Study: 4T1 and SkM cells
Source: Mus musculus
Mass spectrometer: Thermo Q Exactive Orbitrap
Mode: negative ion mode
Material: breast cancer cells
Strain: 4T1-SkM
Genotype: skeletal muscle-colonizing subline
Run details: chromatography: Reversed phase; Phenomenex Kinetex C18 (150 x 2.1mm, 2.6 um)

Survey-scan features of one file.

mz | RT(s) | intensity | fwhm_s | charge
273.883 | 234 | 1.9e4 | 17 | -
171.831 | 234 | 1.2e4 | 6 | -
144.044 | 234 | 9.0e3 | 26 | -
450.839 | 234 | 8.1e3 | 5 | -
125.023 | 234 | 7.0e3 | 21 | -
181.013 | 234 | 6.2e3 | 6 | -
134.864 | 234 | 5.5e3 | 3 | -
169.833 | 235 | 2.2e4 | 5 | -
167.836 | 235 | 1.9e4 | 6 | -
116.958 | 235 | 1.3e4 | 9 | -
177.040 | 235 | 1.3e4 | 29 | -
286.087 | 235 | 7.5e3 | 6 | -
132.867 | 235 | 7.4e3 | 6 | -
233.154 | 235 | 7.4e3 | 23 | -
208.104 | 235 | 7.3e3 | 17 | -
157.068 | 235 | 7.0e3 | 13 | -
261.060 | 235 | 6.9e3 | 4 | -
506.991 | 235 | 6.4e3 | 10 | -
187.133 | 235 | 4.2e3 | 4 | -
143.914 | 236 | 9.8e3 | 14 | -
199.946 | 237 | 4.8e3 | 7 | -
240.859 | 237 | 3.8e3 | 6 | -
76.969 | 237 | 7.2e4 | 12 | -
161.913 | 237 | 1.7e4 | 23 | -
300.101 | 237 | 1.5e4 | 9 | -
234.819 | 238 | 2.3e4 | 8 | -
240.081 | 238 | 1.9e4 | 16 | -
254.900 | 238 | 1.7e4 | 15 | -
136.942 | 238 | 1.5e4 | 7 | -
142.982 | 238 | 1.2e4 | 9 | -
84.950 | 238 | 8.3e3 | 20 | -
236.817 | 238 | 7.5e3 | 8 | -
112.954 | 238 | 7.0e3 | 24 | -
235.820 | 238 | 5.1e3 | 5 | -
125.899 | 238 | 1.3e4 | 3 | -
213.025 | 238 | 7.1e3 | 10 | -
209.102 | 238 | 6.2e3 | 17 | -
112.003 | 239 | 6.0e3 | 5 | -
201.949 | 239 | 5.3e3 | 5 | -
112.998 | 239 | 4.9e3 | 5 | -
